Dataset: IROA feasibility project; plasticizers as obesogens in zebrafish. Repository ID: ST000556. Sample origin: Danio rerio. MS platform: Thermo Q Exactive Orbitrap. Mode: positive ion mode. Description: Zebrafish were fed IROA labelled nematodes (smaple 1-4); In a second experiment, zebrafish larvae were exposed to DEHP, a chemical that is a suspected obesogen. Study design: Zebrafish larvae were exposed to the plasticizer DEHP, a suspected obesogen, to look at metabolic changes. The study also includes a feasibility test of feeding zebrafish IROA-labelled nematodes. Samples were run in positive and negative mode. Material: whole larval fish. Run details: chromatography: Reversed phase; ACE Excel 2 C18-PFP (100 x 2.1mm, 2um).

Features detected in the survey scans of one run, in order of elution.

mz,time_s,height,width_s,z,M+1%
227.200,869,5.0e4,10,-,-
614.483,869,7.1e4,5,1,31
85.076,870,6.2e4,2,-,-
370.295,871,1.5e5,4,1,24
375.250,871,8.0e4,4,1,24
512.413,871,5.7e4,3,1,22
227.128,871,4.7e4,4,-,-
84.058,871,4.2e4,2,-,-
203.107,872,1.8e5,3,1,13
161.096,872,5.4e4,3,-,-
84.058,872,4.4e4,2,-,-
262.143,872,2.7e5,3,1,16
273.184,872,6.9e4,3,1,20
241.215,873,3.8e4,22,-,-
570.456,873,1.2e5,5,1,29
81.521,873,9.7e4,3,-,-
310.309,874,7.9e4,3,1,21
85.076,874,7.3e4,1,-,-
350.303,874,6.3e4,3,1,24
328.319,874,4.4e4,3,1,25
221.153,874,9.5e4,3,1,15
265.252,875,3.9e4,3,1,26
283.262,875,2.0e5,3,1,20
468.388,875,8.1e4,3,1,29
331.224,876,4.8e4,4,1,21
388.212,876,4.2e4,7,1,28
343.153,876,3.0e5,7,1,23
360.180,876,1.7e5,6,1,22
105.033,876,3.6e4,7,-,-
297.241,877,1.1e5,3,1,16
84.058,878,4.7e4,3,-,-
526.430,878,1.9e5,6,1,35
403.246,878,1.2e5,7,1,27
295.188,878,4.6e4,3,-,-
273.205,879,8.6e4,3,1,16
81.521,879,8.8e4,5,-,-
85.076,879,4.7e4,1,-,-
443.238,879,8.0e4,7,1,36
424.364,880,1.1e5,3,1,28
299.257,882,8.7e4,8,1,21
482.405,882,2.8e5,7,1,29
465.377,882,4.2e4,6,-,-
212.052,882,3.9e4,3,-,-
487.357,882,4.5e4,8,1,37
358.200,883,4.1e4,3,1,30
335.124,883,2.9e5,3,1,23
91.054,883,9.6e4,2,-,-
88.076,883,1.3e5,10,-,-
85.076,883,9.6e4,1,-,-
324.217,883,9.0e4,3,1,21
190.050,883,7.5e4,3,-,-
310.200,883,4.4e4,3,1,15
275.258,884,1.9e5,3,1,17
283.262,884,4.4e4,3,-,-
297.241,884,1.3e5,3,1,17
808.590,884,5.0e4,3,-,-
228.268,885,9.1e4,5,-,-
385.290,885,6.8e4,3,1,24
380.335,885,1.9e5,3,1,24
363.308,885,7.5e4,3,1,23
443.335,887,1.3e5,6,-,-
421.353,887,7.8e4,6,1,25
850.251,888,5.0e4,25,-,-
213.185,888,4.5e4,3,-,-
444.338,888,3.8e4,6,-,-
228.232,888,2.0e5,3,1,16
84.058,888,4.7e4,6,-,-
371.100,889,2.9e5,3,1,31
190.071,889,2.4e5,3,-,-
167.055,889,2.4e5,3,-,-
149.045,889,1.5e5,3,-,-
224.062,889,5.2e4,3,-,-
508.187,889,4.9e4,2,1,46
494.173,889,4.8e4,3,1,49
297.081,889,2.1e5,3,1,26
303.254,889,7.3e4,3,1,20
84.058,890,4.9e4,2,-,-
336.310,890,2.6e5,3,1,21
341.265,890,1.3e5,3,1,19
319.284,890,1.5e5,3,1,25
85.076,892,7.8e4,2,-,-
81.520,892,6.7e4,4,-,-
210.221,892,4.5e4,2,-,-
783.572,892,3.6e4,115,-,-
377.324,892,1.9e5,7,1,23
399.308,892,1.7e5,7,1,23
102.535,893,4.4e4,8,-,-
851.251,893,3.9e4,25,-,-
238.198,893,9.0e4,4,-,-
84.058,893,4.6e4,4,-,-
81.520,894,6.6e4,1,-,-
329.210,894,3.8e4,3,-,-
85.076,895,9.4e4,1,-,-
84.058,896,4.3e4,3,-,-
275.258,897,1.9e5,3,1,18
88.076,897,1.3e5,35,-,-
292.284,897,1.1e5,3,1,18
297.239,897,1.3e5,3,1,19
333.299,897,2.4e5,7,1,19
355.280,897,2.0e5,7,1,22
141.091,897,4.1e4,3,-,-
151.097,898,5.4e4,17,-,-
81.520,898,5.2e4,2,-,-
84.058,898,4.3e4,2,-,-
299.257,898,1.2e5,3,1,19
339.289,898,6.0e4,4,1,22
85.076,899,8.6e4,1,-,-
261.185,899,7.3e4,3,1,18
81.521,901,5.2e4,2,-,-
102.535,901,3.7e4,12,-,-
84.058,901,4.8e4,3,-,-
85.076,902,6.5e4,1,-,-
309.203,902,3.9e4,2,-,-
199.169,903,2.7e5,3,1,14
111.117,903,1.5e5,3,1,8
81.521,903,4.9e4,5,-,-
304.248,903,3.7e4,3,1,29
403.231,903,1.4e5,3,1,23
425.216,903,4.8e4,2,1,23
84.058,903,4.5e4,1,-,-
107.070,904,3.9e4,5,-,-
306.299,904,1.0e5,7,1,20
311.255,904,9.9e4,8,1,19
84.057,904,4.5e4,1,-,-
289.273,904,1.2e5,7,1,20
301.215,904,6.0e4,3,1,24
255.231,905,4.1e4,22,-,-
299.257,905,9.0e4,3,1,18
81.521,907,4.8e4,3,-,-
71.085,907,3.7e4,5,-,-
349.201,907,2.2e5,2,1,21
149.023,907,1.6e5,3,1,7
366.226,907,9.6e4,2,1,23
219.065,907,4.2e4,2,-,-
371.182,908,1.6e5,2,1,21
84.058,909,4.7e4,4,-,-
85.076,909,1.0e5,1,-,-
81.521,910,5.1e4,9,-,-
300.290,911,1.7e5,3,1,21
84.058,911,4.6e4,5,-,-
253.288,912,5.5e4,13,-,-
85.076,912,6.8e4,1,-,-
125.096,912,3.0e5,2,1,8
443.238,912,1.3e5,3,1,26
279.158,912,1.3e5,6,1,18
438.283,912,9.7e4,2,1,29
143.106,912,6.0e4,3,-,-
403.247,912,5.5e4,3,1,24
434.467,913,3.7e4,4,-,-
90.526,913,1.1e5,3,-,-
280.263,914,4.8e4,3,1,21
221.153,914,1.3e5,3,1,17
84.058,914,4.5e4,2,-,-
312.325,914,3.9e4,14,1,26
429.261,915,1.8e5,3,1,24
424.306,915,4.9e4,3,1,24
438.379,915,4.0e4,4,1,26
85.076,916,8.5e4,1,-,-
90.526,917,1.2e5,12,-,-
85.076,917,7.7e4,1,-,-
84.058,917,4.9e4,2,-,-
434.461,917,3.8e4,4,-,-
808.580,918,8.2e4,61,-,-
84.058,919,4.5e4,1,-,-
81.521,919,4.0e4,5,-,-
283.262,919,4.2e4,4,-,-
394.353,922,5.9e4,4,1,19
356.353,922,4.4e4,3,-,-
84.057,922,4.6e4,1,-,-
227.200,923,3.9e4,4,-,-
433.988,923,4.2e4,5,-,-
85.076,924,1.3e5,1,-,-
81.045,924,7.2e4,66,-,-
81.520,924,3.9e4,2,-,-
119.086,925,2.1e5,3,1,9
356.353,926,3.7e4,3,1,30
338.342,926,5.5e4,9,1,26
221.153,926,1.7e5,3,1,14
217.159,927,5.0e4,3,-,-
350.326,927,6.3e4,4,1,30
228.232,927,4.6e4,4,1,9
85.076,928,1.1e5,1,-,-
90.526,928,9.7e4,8,-,-
327.325,928,4.0e4,50,-,-
279.158,929,1.2e5,4,1,16
429.261,929,5.7e4,3,-,-
149.023,930,1.2e5,5,1,10
251.047,930,9.7e4,3,1,13
167.034,930,3.7e4,3,-,-
407.278,930,7.1e4,3,1,35
84.058,931,4.6e4,9,-,-
88.076,932,1.3e5,7,-,-
433.991,933,4.1e4,5,-,-
85.076,934,7.8e4,1,-,-
286.309,935,4.7e4,6,1,29
135.080,935,8.5e4,3,-,-
289.273,935,3.6e4,3,-,-
88.076,936,1.3e5,2,-,-
85.076,936,7.9e4,1,-,-
90.526,936,8.5e4,5,-,-
371.314,936,4.7e4,7,-,-
311.294,937,1.0e5,3,1,23
84.058,937,4.2e4,3,-,-
85.076,937,7.0e4,1,-,-
88.076,938,1.3e5,4,-,-
684.205,938,3.9e4,38,-,-
924.269,939,5.0e4,26,-,-
84.057,939,4.7e4,2,-,-
81.520,939,3.6e4,5,-,-
85.076,939,9.8e4,1,-,-
476.327,939,3.7e4,7,1,32
459.244,940,4.1e4,61,-,-
433.982,940,3.9e4,5,-,-
568.188,940,3.6e4,3,1,52
559.132,941,2.3e5,3,1,48
223.063,941,1.5e5,3,-,-
519.140,941,1.3e5,3,1,47
537.148,941,9.0e4,3,1,55
85.076,941,8.4e4,1,-,-
190.071,941,5.4e4,3,-,-
167.055,941,4.1e4,3,-,-
582.208,941,3.6e4,3,1,49
297.081,941,3.6e4,4,-,-
331.190,941,1.4e5,3,1,28
353.171,941,3.7e4,3,-,-
85.076,942,8.4e4,1,-,-
433.992,943,4.4e4,3,-,-
71.085,943,7.2e4,2,-,-
81.520,943,3.7e4,2,-,-
90.526,944,1.3e5,19,-,-
84.058,944,6.4e4,5,-,-
411.211,944,4.7e4,54,-,-
256.300,944,1.8e5,8,1,18
808.582,944,9.3e4,13,-,-
177.113,944,4.9e4,170,-,-
389.266,944,3.8e4,3,-,-
85.076,944,2.3e5,1,-,-
780.553,944,1.1e5,146,-,-
97.076,944,8.5e4,25,-,-
241.891,944,6.4e4,4,-,-
434.467,944,4.7e4,3,-,-
925.269,944,4.4e4,15,-,-
85.101,945,5.5e4,2,-,-
235.205,945,6.1e4,4,-,-
84.057,945,6.1e4,1,-,-
243.193,945,4.3e4,1,-,-
83.042,945,3.7e4,2,-,-
242.683,945,5.0e4,3,-,-
71.083,945,4.2e4,2,-,-
72.081,945,3.6e4,3,-,-
71.085,946,1.6e5,3,-,-
83.080,946,5.4e4,3,-,-
109.522,946,1.1e5,321,-,-
85.101,946,6.0e4,5,-,-
304.297,946,1.9e5,4,1,23
219.175,946,8.3e4,3,-,-
81.521,946,4.7e4,2,-,-
90.507,946,4.1e4,2,-,-
81.045,947,1.8e5,1,-,-
123.079,947,4.9e4,1,-,-
113.071,947,4.2e4,1,-,-
98.071,947,3.8e4,49,-,-
138.102,947,4.4e4,3,-,-
433.988,947,4.4e4,3,-,-
393.200,948,6.3e4,85,-,-
83.041,948,5.1e4,2,-,-
84.058,948,7.4e4,3,-,-
325.309,948,4.5e4,34,-,-
786.590,948,3.6e4,3,-,-
356.352,948,7.2e4,8,-,-
809.584,948,4.8e4,76,-,-
925.268,948,4.0e4,14,-,-
331.285,949,8.9e4,3,-,-
781.556,949,5.6e4,131,-,-
241.890,949,5.6e4,2,-,-
81.520,949,3.9e4,2,-,-
127.112,949,2.4e5,3,-,-
422.290,949,1.4e5,2,1,31
405.262,949,1.3e5,2,1,28
427.243,949,1.1e5,2,1,31
646.537,949,5.8e4,2,1,51
313.272,949,5.7e4,4,-,-
270.277,949,4.3e4,3,-,-
109.101,949,4.1e4,3,-,-
85.101,950,4.8e4,1,-,-
85.076,950,4.6e4,1,-,-
744.554,951,7.8e4,34,-,-
85.101,951,3.6e4,2,-,-
83.041,952,4.2e4,2,-,-
452.241,953,2.6e5,103,-,-
84.057,953,6.0e4,2,-,-
83.081,953,4.1e4,2,-,-
104.107,953,7.4e4,40,-,-
84.057,954,5.7e4,1,-,-
83.080,954,4.3e4,6,-,-
84.057,955,6.4e4,2,-,-
808.589,955,7.4e4,3,-,-
84.058,957,5.0e4,2,-,-
83.041,957,3.6e4,7,-,-
433.989,958,4.6e4,3,-,-
85.076,958,9.1e4,1,-,-
85.076,960,1.0e5,1,-,-
90.526,960,7.9e4,1,-,-
85.076,961,1.1e5,1,-,-
83.041,961,3.6e4,5,-,-
337.235,962,2.9e5,4,1,19
332.278,962,2.7e5,4,1,19
259.190,962,4.2e4,4,1,11
88.076,965,1.3e5,26,-,-
313.272,965,1.8e5,4,1,20
255.231,965,8.6e4,4,1,17
256.263,965,2.3e5,3,1,17
90.526,965,7.6e4,11,-,-
80.948,966,7.5e4,146,-,-
389.269,966,8.1e4,3,1,31
429.261,966,4.4e4,3,-,-
433.983,966,4.0e4,4,1,30
332.277,966,9.3e4,5,-,-
453.241,966,7.7e4,99,-,-
88.076,968,1.3e5,3,-,-
127.112,969,2.1e5,3,1,9
422.291,969,5.2e4,3,1,28
427.243,969,4.1e4,3,-,-
434.001,969,4.0e4,4,-,-
85.076,970,1.1e5,1,-,-
282.279,970,1.3e5,4,1,20
85.076,973,1.0e5,1,-,-
90.526,973,7.7e4,6,-,-
94.065,973,6.1e4,227,-,-
88.076,974,1.2e5,1,-,-
88.076,976,1.2e5,2,1,6
702.216,977,3.8e4,8,1,69
99.531,978,1.1e5,62,-,-
85.076,979,1.2e5,1,-,-
90.526,979,8.4e4,3,-,-
463.362,980,7.2e4,24,-,-
445.334,980,1.9e5,24,1,29
437.231,980,1.6e5,108,-,-
467.317,984,2.8e5,23,1,30
90.526,984,7.5e4,8,-,-
462.360,985,2.7e5,23,-,-
405.261,985,3.6e4,5,1,37
85.076,988,1.6e5,1,-,-
179.070,989,5.6e4,3,-,-
85.076,990,1.8e5,1,-,-
85.076,991,2.0e5,1,-,-
99.055,991,1.2e5,25,1,7
88.076,995,1.3e5,18,-,-
88.076,996,1.4e5,1,-,-
85.076,996,1.2e5,1,-,-
88.076,997,1.3e5,1,-,-
81.520,998,3.6e4,2,-,-
90.977,998,1.5e5,93,-,-
429.240,998,6.6e4,6,-,-
803.544,998,4.4e4,5,1,67
71.086,998,8.5e4,7,-,-
449.337,998,4.8e4,7,-,-
279.158,998,2.6e5,6,1,16
167.033,998,1.2e5,6,-,-
422.327,998,9.0e4,6,1,30
90.526,998,8.4e4,14,-,-
190.050,998,6.6e4,5,1,13
84.058,998,5.9e4,63,-,-
83.040,998,3.9e4,8,-,-
436.340,999,1.2e5,6,1,29
113.132,999,7.0e4,5,-,-
415.271,999,6.7e4,6,1,8
223.063,1002,1.4e5,3,-,-
445.120,1002,1.0e5,4,1,42
371.100,1002,1.9e5,3,1,33
633.150,1002,1.6e5,3,-,-
634.150,1002,1.1e5,2,-,-
635.145,1002,7.8e4,2,1,42
402.356,1002,4.7e4,5,1,35
90.526,1002,7.4e4,11,-,-
177.113,1003,6.5e4,64,-,-
90.976,1004,1.6e5,3,-,-
81.520,1004,3.8e4,2,-,-
81.520,1007,4.6e4,2,-,-
766.573,1007,6.6e4,20,-,-
83.041,1008,3.6e4,6,-,-
228.195,1009,4.1e4,5,-,-
776.227,1010,3.9e4,15,1,75
146.980,1010,2.0e5,38,-,-
796.587,1010,4.9e4,19,1,49
807.566,1010,4.1e4,23,-,-
752.557,1011,1.8e5,12,1,45
810.600,1011,1.3e5,18,1,46
699.593,1011,1.2e5,20,-,-
80.948,1011,1.1e5,32,-,-
782.563,1011,9.4e4,21,1,50
330.204,1011,8.5e4,37,1,21
107.967,1011,7.4e4,71,-,-
808.579,1011,1.4e5,22,1,50
806.565,1011,8.3e4,23,-,-
225.135,1011,5.3e4,30,-,-
761.577,1011,5.0e4,19,-,-
165.113,1011,2.4e5,74,-,-
206.140,1011,6.3e4,25,-,-
141.102,1012,4.7e4,30,-,-
